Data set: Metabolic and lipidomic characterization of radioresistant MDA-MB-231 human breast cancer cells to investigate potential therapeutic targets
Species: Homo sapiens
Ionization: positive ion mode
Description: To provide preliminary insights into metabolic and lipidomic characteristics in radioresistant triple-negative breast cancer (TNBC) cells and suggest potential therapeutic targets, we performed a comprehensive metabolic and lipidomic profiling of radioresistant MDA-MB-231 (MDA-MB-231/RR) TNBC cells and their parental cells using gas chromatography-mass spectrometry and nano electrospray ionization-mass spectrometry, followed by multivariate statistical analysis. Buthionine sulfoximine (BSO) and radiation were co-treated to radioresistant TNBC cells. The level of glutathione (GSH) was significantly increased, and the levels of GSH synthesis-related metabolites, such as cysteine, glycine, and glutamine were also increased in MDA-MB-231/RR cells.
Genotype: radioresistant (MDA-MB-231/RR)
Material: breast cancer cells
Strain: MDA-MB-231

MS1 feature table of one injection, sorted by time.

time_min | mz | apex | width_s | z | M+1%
0.56 | 784.7 | 2.7e4 | 11 | - | -
0.56 | 641.0 | 2.4e4 | 11 | - | -
0.56 | 805.5 | 2.2e4 | 2 | - | -
0.56 | 806.5 | 2.1e4 | 5 | - | -
0.56 | 587.1 | 1.8e4 | 7 | - | -
0.56 | 623.9 | 1.8e4 | 4 | - | -
0.56 | 1044.5 | 1.7e4 | 2 | - | -
0.56 | 752.4 | 1.7e4 | 5 | - | -
0.56 | 686.0 | 2.5e4 | 8 | - | -
0.56 | 611.7 | 2.4e4 | 5 | - | -
0.56 | 796.7 | 2.2e4 | 10 | - | -
0.56 | 812.5 | 2.1e4 | 16 | - | -
0.56 | 811.4 | 1.8e4 | 1 | - | -
0.56 | 693.1 | 1.8e4 | 2 | 1 | 67
0.56 | 504.5 | 1.8e4 | 6 | - | -
0.56 | 733.5 | 3.1e4 | 10 | - | -
0.56 | 703.5 | 2.8e4 | 8 | - | -
0.56 | 608.3 | 2.7e4 | 4 | - | -
0.56 | 763.6 | 2.4e4 | 8 | - | -
0.56 | 782.9 | 2.3e4 | 2 | - | -
0.56 | 596.4 | 1.9e4 | 7 | - | -
0.56 | 1054.6 | 1.9e4 | 4 | - | -
0.56 | 826.1 | 1.8e4 | 5 | - | -
0.56 | 508.5 | 1.7e4 | 4 | - | -
0.56 | 1042.2 | 1.7e4 | 2 | - | -
0.56 | 820.8 | 3.1e4 | 6 | - | -
0.56 | 532.2 | 3.0e4 | 3 | - | -
0.56 | 626.9 | 2.8e4 | 7 | - | -
0.56 | 617.1 | 2.2e4 | 5 | - | -
0.56 | 766.4 | 2.1e4 | 9 | - | -
0.56 | 1168.4 | 2.0e4 | 6 | - | -
0.56 | 828.5 | 2.0e4 | 4 | - | -
0.56 | 823.6 | 2.0e4 | 8 | - | -
0.56 | 591.3 | 1.7e4 | 4 | - | -
0.56 | 798.6 | 3.0e4 | 8 | - | -
0.56 | 985.3 | 2.3e4 | 3 | 1 | 86
0.56 | 630.6 | 2.2e4 | 4 | - | -
0.56 | 792.7 | 1.9e4 | 2 | - | -
0.56 | 812.5 | 1.8e4 | 11 | - | -
0.56 | 566.4 | 1.7e4 | 1 | - | -
0.56 | 640.0 | 1.6e4 | 1 | - | -
0.56 | 793.3 | 1.6e4 | 7 | - | -
0.57 | 825.1 | 2.1e4 | 10 | - | -
0.57 | 772.9 | 1.9e4 | 3 | - | -
0.57 | 780.4 | 1.9e4 | 3 | - | -
0.57 | 563.2 | 3.0e4 | 7 | - | -
0.57 | 790.4 | 2.5e4 | 12 | - | -
0.57 | 671.4 | 2.3e4 | 3 | - | -
0.57 | 582.9 | 2.0e4 | 10 | - | -
0.57 | 1037.7 | 1.9e4 | 1 | - | -
0.57 | 897.2 | 1.8e4 | 4 | - | -
0.57 | 794.5 | 1.8e4 | 8 | - | -
0.57 | 808.6 | 2.6e4 | 9 | - | -
0.57 | 508.7 | 2.5e4 | 4 | - | -
0.57 | 625.6 | 2.3e4 | 2 | - | -
0.57 | 822.4 | 2.2e4 | 16 | - | -
0.57 | 772.6 | 2.1e4 | 3 | 1 | 63
0.57 | 622.7 | 1.9e4 | 6 | - | -
0.57 | 687.8 | 1.8e4 | 2 | - | -
0.57 | 1026.9 | 1.7e4 | 3 | - | -
0.57 | 1055.8 | 1.7e4 | 4 | - | -
0.57 | 817.9 | 2.9e4 | 8 | - | -
0.57 | 796.5 | 2.6e4 | 3 | - | -
0.57 | 584.5 | 2.2e4 | 2 | - | -
0.57 | 733.8 | 1.9e4 | 1 | - | -
0.57 | 1025.6 | 1.9e4 | 1 | - | -
0.57 | 807.8 | 1.8e4 | 5 | - | -
0.57 | 777.1 | 1.7e4 | 4 | - | -
0.57 | 642.2 | 1.6e4 | 2 | - | -
0.57 | 734.5 | 3.2e4 | 7 | - | -
0.57 | 595.7 | 2.8e4 | 10 | - | -
0.57 | 795.9 | 2.5e4 | 18 | - | -
0.57 | 831.8 | 2.1e4 | 3 | - | -
0.57 | 614.0 | 1.9e4 | 3 | - | -
0.57 | 537.1 | 1.8e4 | 1 | - | -
0.57 | 985.0 | 1.8e4 | 2 | - | -
0.57 | 1036.5 | 1.7e4 | 1 | - | -
0.57 | 935.3 | 1.7e4 | 1 | - | -
0.58 | 810.5 | 2.5e4 | 3 | - | -
0.58 | 671.0 | 2.1e4 | 13 | - | -
0.58 | 639.8 | 2.0e4 | 8 | - | -
0.58 | 702.3 | 1.7e4 | 2 | - | -
0.58 | 762.4 | 2.9e4 | 12 | - | -
0.58 | 806.4 | 2.1e4 | 9 | - | -
0.58 | 1171.1 | 1.8e4 | 1 | - | -
0.58 | 632.5 | 1.8e4 | 3 | - | -
0.58 | 762.4 | 2.9e4 | 4 | - | -
0.58 | 834.0 | 2.5e4 | 2 | - | -
0.58 | 730.5 | 2.0e4 | 4 | - | -
0.58 | 1040.2 | 1.7e4 | 5 | - | -
0.58 | 598.2 | 1.7e4 | 5 | - | -
0.58 | 616.2 | 1.7e4 | 5 | - | -
0.58 | 834.8 | 2.5e4 | 11 | 1 | 65
0.58 | 759.3 | 2.3e4 | 3 | - | -
0.58 | 606.9 | 2.3e4 | 10 | - | -
0.58 | 733.3 | 2.2e4 | 2 | - | -
0.58 | 1041.9 | 1.9e4 | 2 | - | -
0.58 | 591.8 | 1.8e4 | 4 | - | -
0.58 | 805.2 | 3.2e4 | 15 | - | -
0.58 | 721.4 | 2.5e4 | 2 | - | -
0.58 | 623.1 | 2.5e4 | 8 | - | -
0.58 | 795.5 | 2.4e4 | 4 | - | -
0.58 | 599.0 | 1.9e4 | 4 | - | -
0.58 | 1043.6 | 1.9e4 | 8 | - | -
0.58 | 1029.0 | 1.9e4 | 2 | - | -
0.59 | 578.1 | 2.9e4 | 4 | - | -
0.59 | 578.4 | 2.9e4 | 6 | - | -
0.59 | 615.1 | 2.3e4 | 1 | - | -
0.59 | 613.5 | 1.9e4 | 1 | - | -
0.59 | 1037.3 | 1.7e4 | 1 | - | -
0.59 | 813.6 | 1.7e4 | 4 | - | -
0.59 | 724.5 | 1.7e4 | 2 | 1 | 73
0.59 | 784.6 | 2.8e4 | 8 | - | -
0.59 | 774.6 | 2.8e4 | 7 | - | -
0.59 | 985.4 | 2.5e4 | 6 | - | -
0.59 | 1035.8 | 2.0e4 | 5 | - | -
0.59 | 826.7 | 1.8e4 | 11 | - | -
0.59 | 835.2 | 1.8e4 | 5 | - | -
0.59 | 759.4 | 3.0e4 | 10 | - | -
0.59 | 703.6 | 2.4e4 | 4 | - | -
0.59 | 706.5 | 2.1e4 | 10 | - | -
0.59 | 821.3 | 2.0e4 | 2 | - | -
0.59 | 631.0 | 2.0e4 | 2 | - | -
0.59 | 744.5 | 1.9e4 | 5 | - | -
0.59 | 1019.8 | 1.8e4 | 1 | - | -
0.59 | 1008.1 | 1.8e4 | 4 | - | -
0.59 | 779.3 | 1.7e4 | 4 | - | -
0.59 | 638.6 | 1.6e4 | 2 | - | -
0.59 | 761.2 | 3.1e4 | 1 | - | -
0.59 | 613.2 | 2.6e4 | 9 | - | -
0.59 | 836.0 | 2.5e4 | 11 | - | -
0.59 | 789.7 | 2.2e4 | 2 | - | -
0.59 | 840.1 | 1.9e4 | 2 | - | -
0.59 | 830.4 | 1.8e4 | 1 | - | -
0.59 | 1070.4 | 1.7e4 | 4 | 1 | 107
0.59 | 767.5 | 1.6e4 | 2 | - | -
0.59 | 648.5 | 1.6e4 | 3 | - | -
0.60 | 639.1 | 2.5e4 | 9 | - | -
0.60 | 720.7 | 2.4e4 | 0 | - | -
0.60 | 797.1 | 2.4e4 | 2 | - | -
0.60 | 577.4 | 2.3e4 | 3 | - | -
0.60 | 809.5 | 1.9e4 | 4 | - | -
0.60 | 730.6 | 1.8e4 | 1 | - | -
0.60 | 772.5 | 1.8e4 | 6 | - | -
0.60 | 484.8 | 1.6e4 | 7 | - | -
0.60 | 1045.7 | 1.6e4 | 1 | - | -
0.60 | 596.8 | 2.0e4 | 3 | - | -
0.60 | 775.3 | 1.8e4 | 3 | - | -
0.60 | 794.7 | 1.8e4 | 1 | - | -
0.60 | 1044.0 | 1.8e4 | 1 | - | -
0.60 | 1022.2 | 1.7e4 | 1 | - | -
0.60 | 798.8 | 3.2e4 | 10 | - | -
0.60 | 896.5 | 2.7e4 | 2 | - | -
0.60 | 1156.2 | 2.3e4 | 2 | - | -
0.60 | 687.3 | 2.1e4 | 14 | - | -
0.60 | 809.6 | 1.8e4 | 8 | - | -
0.60 | 1071.6 | 1.7e4 | 3 | - | -
0.60 | 1033.2 | 1.7e4 | 4 | - | -
0.60 | 642.4 | 1.6e4 | 1 | - | -
0.60 | 1168.3 | 2.1e4 | 4 | - | -
0.60 | 750.3 | 1.9e4 | 5 | - | -
0.60 | 769.4 | 1.9e4 | 3 | - | -
0.60 | 606.4 | 1.9e4 | 2 | - | -
0.60 | 897.1 | 1.8e4 | 4 | 1 | 78
0.60 | 830.7 | 1.8e4 | 2 | - | -
0.60 | 782.7 | 2.2e4 | 1 | - | -
0.60 | 747.4 | 2.2e4 | 8 | 1 | 76
0.60 | 1034.0 | 1.9e4 | 6 | - | -
0.60 | 747.1 | 1.8e4 | 1 | - | -
0.60 | 752.3 | 1.8e4 | 3 | - | -
0.60 | 794.3 | 1.7e4 | 3 | - | -
0.60 | 835.9 | 1.7e4 | 4 | 1 | 83
0.61 | 624.6 | 2.9e4 | 9 | - | -
0.61 | 1041.1 | 1.9e4 | 3 | - | -
0.61 | 769.4 | 1.9e4 | 4 | - | -
0.61 | 598.5 | 1.8e4 | 16 | - | -
0.61 | 777.5 | 1.7e4 | 3 | - | -
0.61 | 580.7 | 1.7e4 | 9 | - | -
0.61 | 575.5 | 1.6e4 | 2 | - | -
0.61 | 608.2 | 2.8e4 | 5 | - | -
0.61 | 577.9 | 2.6e4 | 6 | - | -
0.61 | 640.9 | 2.2e4 | 8 | - | -
0.61 | 626.4 | 2.1e4 | 1 | - | -
0.61 | 841.0 | 1.7e4 | 5 | - | -
0.61 | 746.5 | 2.6e4 | 6 | - | -
0.61 | 684.2 | 2.2e4 | 10 | - | -
0.61 | 638.1 | 2.0e4 | 2 | 1 | 59
0.61 | 532.5 | 1.9e4 | 1 | - | -
0.61 | 773.3 | 1.9e4 | 4 | - | -
0.61 | 613.7 | 1.8e4 | 2 | - | -
0.61 | 1056.2 | 1.8e4 | 3 | - | -
0.61 | 597.0 | 1.6e4 | 6 | - | -
0.61 | 895.4 | 3.2e4 | 6 | - | -
0.61 | 1036.3 | 2.6e4 | 7 | - | -
0.61 | 707.6 | 2.1e4 | 9 | - | -
0.61 | 607.2 | 2.1e4 | 4 | - | -
0.61 | 750.4 | 2.1e4 | 1 | 1 | 48
0.61 | 821.6 | 2.0e4 | 7 | - | -
0.61 | 688.7 | 1.8e4 | 2 | - | -
0.61 | 480.7 | 1.8e4 | 2 | - | -
0.61 | 605.8 | 1.7e4 | 1 | - | -
0.61 | 796.7 | 3.1e4 | 11 | - | -
0.61 | 623.2 | 2.3e4 | 14 | - | -
0.61 | 772.7 | 2.1e4 | 8 | - | -
0.61 | 828.3 | 1.8e4 | 1 | 1 | 73
0.61 | 591.6 | 1.7e4 | 4 | - | -
0.61 | 616.9 | 1.7e4 | 3 | - | -
0.61 | 1072.4 | 1.7e4 | 3 | - | -
0.62 | 768.5 | 2.7e4 | 4 | - | -
0.62 | 768.7 | 2.4e4 | 2 | - | -
0.62 | 827.2 | 2.0e4 | 6 | - | -
0.62 | 685.7 | 2.0e4 | 7 | - | -
0.62 | 721.3 | 2.0e4 | 9 | - | -
0.62 | 706.5 | 1.9e4 | 7 | - | -
0.62 | 718.7 | 1.7e4 | 3 | - | -
0.62 | 833.5 | 2.6e4 | 3 | - | -
0.62 | 614.7 | 2.3e4 | 6 | - | -
0.62 | 822.4 | 2.2e4 | 9 | - | -
0.62 | 822.7 | 2.2e4 | 11 | - | -
0.62 | 835.1 | 2.2e4 | 6 | - | -
0.62 | 778.2 | 1.9e4 | 3 | - | -
0.62 | 1030.4 | 1.7e4 | 1 | - | -
0.62 | 590.3 | 1.6e4 | 6 | - | -
0.62 | 624.9 | 2.8e4 | 8 | - | -
0.62 | 808.6 | 2.5e4 | 5 | - | -
0.62 | 1169.3 | 2.2e4 | 8 | 1 | 64
0.62 | 624.5 | 2.0e4 | 10 | - | -
0.62 | 826.8 | 1.9e4 | 4 | - | -
0.62 | 1037.9 | 1.7e4 | 2 | - | -
0.62 | 562.7 | 1.7e4 | 2 | - | -
0.62 | 849.7 | 1.6e4 | 2 | - | -
0.62 | 586.1 | 3.0e4 | 10 | - | -
0.62 | 815.0 | 2.6e4 | 8 | - | -
0.62 | 791.2 | 2.5e4 | 3 | - | -
0.62 | 746.7 | 2.2e4 | 4 | - | -
0.62 | 1037.4 | 2.2e4 | 5 | - | -
0.62 | 831.2 | 1.9e4 | 3 | - | -
0.62 | 747.7 | 1.8e4 | 2 | - | -
0.62 | 629.0 | 1.6e4 | 13 | - | -
0.62 | 799.8 | 3.3e4 | 13 | - | -
0.62 | 758.8 | 3.3e4 | 1 | - | -
0.62 | 816.7 | 3.0e4 | 7 | - | -
0.62 | 584.4 | 2.8e4 | 2 | - | -
0.62 | 590.7 | 2.7e4 | 2 | - | -
0.62 | 744.4 | 2.7e4 | 6 | - | -
0.62 | 607.3 | 2.4e4 | 17 | - | -
0.62 | 627.6 | 2.3e4 | 8 | - | -
0.62 | 632.9 | 1.9e4 | 7 | - | -
0.62 | 688.3 | 1.8e4 | 1 | - | -
0.63 | 816.3 | 2.7e4 | 11 | - | -
0.63 | 615.2 | 2.6e4 | 2 | - | -
0.63 | 598.9 | 2.2e4 | 5 | - | -
0.63 | 686.3 | 2.2e4 | 3 | - | -
0.63 | 783.6 | 2.1e4 | 6 | - | -
0.63 | 629.2 | 1.8e4 | 7 | - | -
0.63 | 825.7 | 1.8e4 | 3 | - | -
0.63 | 843.9 | 1.7e4 | 4 | - | -
0.63 | 718.7 | 1.6e4 | 1 | - | -
0.63 | 835.4 | 1.6e4 | 3 | - | -
0.63 | 592.9 | 3.2e4 | 9 | - | -
0.63 | 762.1 | 3.2e4 | 2 | 1 | 52
0.63 | 833.9 | 2.5e4 | 16 | - | -
0.63 | 687.4 | 2.4e4 | 14 | - | -
0.63 | 799.2 | 2.3e4 | 3 | - | -
0.63 | 1168.8 | 2.0e4 | 20 | 1 | 87
0.63 | 1035.1 | 1.9e4 | 2 | - | -
0.63 | 679.9 | 1.8e4 | 5 | - | -
0.63 | 600.7 | 1.7e4 | 2 | - | -
0.63 | 815.1 | 3.2e4 | 8 | - | -
0.63 | 563.2 | 2.7e4 | 7 | - | -
0.63 | 592.4 | 2.6e4 | 4 | - | -
0.63 | 985.3 | 2.4e4 | 12 | - | -
0.63 | 812.6 | 2.1e4 | 2 | - | -
0.63 | 601.0 | 2.0e4 | 2 | - | -
0.63 | 613.7 | 2.0e4 | 1 | - | -
0.63 | 704.8 | 1.8e4 | 1 | - | -
0.63 | 730.5 | 1.6e4 | 5 | - | -
0.63 | 833.1 | 2.6e4 | 4 | - | -
0.63 | 768.3 | 2.4e4 | 4 | - | -
0.63 | 777.0 | 2.4e4 | 5 | - | -
0.63 | 703.5 | 2.3e4 | 1 | - | -
0.63 | 831.0 | 2.1e4 | 22 | - | -
0.63 | 563.5 | 2.1e4 | 1 | - | -
0.63 | 794.4 | 2.1e4 | 3 | - | -
0.63 | 677.1 | 1.7e4 | 1 | - | -
0.63 | 628.0 | 1.7e4 | 5 | - | -
0.63 | 785.8 | 2.9e4 | 2 | - | -
0.63 | 733.1 | 2.3e4 | 2 | - | -
0.63 | 1035.3 | 2.1e4 | 5 | - | -
0.63 | 825.7 | 1.8e4 | 2 | - | -
0.63 | 1028.7 | 1.6e4 | 1 | - | -
0.64 | 608.2 | 3.1e4 | 6 | - | -
0.64 | 823.3 | 2.6e4 | 2 | - | -
0.64 | 815.9 | 2.3e4 | 0 | - | -
0.64 | 685.0 | 2.1e4 | 5 | - | -
0.64 | 586.7 | 2.1e4 | 6 | - | -
0.64 | 485.1 | 1.8e4 | 5 | - | -
0.64 | 746.9 | 1.7e4 | 1 | - | -
0.64 | 718.4 | 3.3e4 | 2 | - | -
0.64 | 733.6 | 3.1e4 | 4 | - | -
0.64 | 688.1 | 2.0e4 | 7 | - | -
0.64 | 641.8 | 1.8e4 | 7 | - | -
0.64 | 1039.6 | 1.7e4 | 2 | - | -
0.64 | 775.3 | 2.6e4 | 2 | - | -
0.64 | 734.9 | 2.3e4 | 2 | - | -
0.64 | 508.7 | 2.2e4 | 5 | - | -
0.64 | 702.0 | 1.8e4 | 3 | - | -
0.64 | 764.3 | 1.7e4 | 2 | - | -
0.64 | 836.7 | 1.6e4 | 3 | - | -
0.64 | 612.1 | 3.2e4 | 2 | - | -
0.64 | 704.3 | 2.2e4 | 5 | - | -
0.64 | 797.8 | 2.0e4 | 3 | - | -
0.64 | 623.3 | 1.9e4 | 5 | - | -
0.64 | 986.4 | 1.8e4 | 7 | 1 | 65
0.64 | 961.0 | 1.7e4 | 2 | - | -
0.64 | 590.9 | 2.4e4 | 8 | - | -
0.64 | 734.3 | 2.4e4 | 5 | - | -
0.64 | 1033.6 | 2.2e4 | 12 | - | -
0.64 | 921.4 | 1.6e4 | 1 | 1 | 75
0.64 | 959.9 | 1.6e4 | 3 | - | -
0.65 | 612.8 | 3.2e4 | 5 | - | -
0.65 | 775.0 | 3.1e4 | 5 | - | -
0.65 | 625.2 | 3.0e4 | 1 | - | -
0.65 | 832.1 | 2.5e4 | 11 | - | -
0.65 | 1036.1 | 2.1e4 | 4 | - | -
0.65 | 986.2 | 2.0e4 | 3 | - | -
0.65 | 579.8 | 1.9e4 | 8 | - | -
0.65 | 790.7 | 1.8e4 | 4 | - | -
0.65 | 807.0 | 1.8e4 | 2 | - | -
0.65 | 1041.8 | 1.7e4 | 2 | - | -
0.65 | 611.2 | 3.4e4 | 2 | - | -
0.65 | 790.1 | 2.1e4 | 1 | - | -
0.65 | 746.1 | 1.7e4 | 5 | - | -
0.65 | 611.7 | 3.3e4 | 9 | - | -
0.65 | 762.4 | 2.4e4 | 4 | - | -
0.65 | 580.0 | 2.0e4 | 5 | - | -
0.65 | 616.7 | 1.9e4 | 12 | - | -
0.65 | 824.5 | 1.8e4 | 1 | - | -
0.65 | 611.9 | 3.1e4 | 12 | - | -
0.65 | 808.6 | 2.4e4 | 7 | - | -
0.65 | 834.8 | 1.9e4 | 2 | - | -
0.66 | 895.5 | 3.3e4 | 7 | - | -
0.66 | 720.7 | 2.9e4 | 5 | - | -
0.66 | 532.1 | 2.6e4 | 6 | - | -
0.66 | 687.3 | 2.4e4 | 15 | 1 | 59
0.66 | 782.8 | 2.2e4 | 6 | 1 | 76
0.66 | 824.8 | 2.2e4 | 4 | - | -
0.66 | 1072.8 | 2.0e4 | 2 | - | -
0.66 | 735.6 | 1.9e4 | 7 | - | -
0.66 | 813.2 | 1.7e4 | 2 | - | -
0.66 | 623.6 | 2.4e4 | 14 | - | -
0.66 | 622.5 | 2.0e4 | 1 | - | -
0.66 | 834.3 | 1.8e4 | 2 | - | -
0.66 | 1040.1 | 1.7e4 | 1 | 1 | 83
0.66 | 641.1 | 2.7e4 | 4 | - | -
0.66 | 810.8 | 2.4e4 | 1 | - | -
0.66 | 810.6 | 2.4e4 | 13 | - | -
0.66 | 591.5 | 1.9e4 | 4 | - | -
0.66 | 920.4 | 1.7e4 | 1 | - | -
0.66 | 630.8 | 2.1e4 | 2 | - | -
0.66 | 578.6 | 3.1e4 | 3 | - | -
0.66 | 614.8 | 2.3e4 | 5 | - | -
0.66 | 796.5 | 2.3e4 | 5 | - | -
0.66 | 823.0 | 2.2e4 | 1 | - | -
0.66 | 1072.1 | 2.1e4 | 6 | 1 | 66
0.66 | 768.7 | 2.0e4 | 1 | - | -
0.66 | 1007.4 | 1.9e4 | 3 | - | -
0.66 | 504.6 | 1.9e4 | 5 | - | -
0.66 | 628.3 | 1.9e4 | 3 | - | -
0.66 | 1033.1 | 1.8e4 | 2 | - | -
0.66 | 642.7 | 1.7e4 | 8 | - | -
0.66 | 794.4 | 1.7e4 | 3 | - | -
0.67 | 593.7 | 2.8e4 | 10 | - | -
0.67 | 627.2 | 2.5e4 | 9 | - | -
0.67 | 734.8 | 2.4e4 | 1 | - | -
0.67 | 776.6 | 2.2e4 | 8 | - | -
0.67 | 824.2 | 2.1e4 | 7 | - | -
0.67 | 809.5 | 2.1e4 | 4 | - | -
0.67 | 815.9 | 2.0e4 | 1 | - | -
0.67 | 799.0 | 2.4e4 | 3 | - | -
0.67 | 748.4 | 2.2e4 | 8 | - | -
0.67 | 641.7 | 1.8e4 | 7 | - | -
0.67 | 587.3 | 1.8e4 | 1 | - | -
0.67 | 617.0 | 1.7e4 | 3 | - | -
0.67 | 1041.5 | 1.6e4 | 6 | - | -
0.67 | 811.6 | 2.2e4 | 10 | 1 | 79
0.67 | 1039.1 | 2.1e4 | 6 | 1 | 70
0.67 | 671.6 | 1.9e4 | 1 | - | -
0.67 | 522.4 | 1.7e4 | 12 | - | -
0.67 | 407.0 | 1.7e4 | 1 | - | -
0.67 | 702.4 | 1.6e4 | 8 | - | -
0.67 | 685.1 | 2.1e4 | 7 | - | -
0.67 | 776.1 | 1.9e4 | 6 | - | -
0.67 | 1167.9 | 1.9e4 | 4 | - | -
0.67 | 767.5 | 1.7e4 | 3 | - | -
0.67 | 792.3 | 1.6e4 | 5 | - | -
0.67 | 1088.0 | 1.6e4 | 1 | - | -
0.67 | 795.2 | 1.9e4 | 5 | - | -
0.67 | 587.1 | 1.9e4 | 6 | - | -
0.67 | 833.6 | 1.9e4 | 2 | - | -
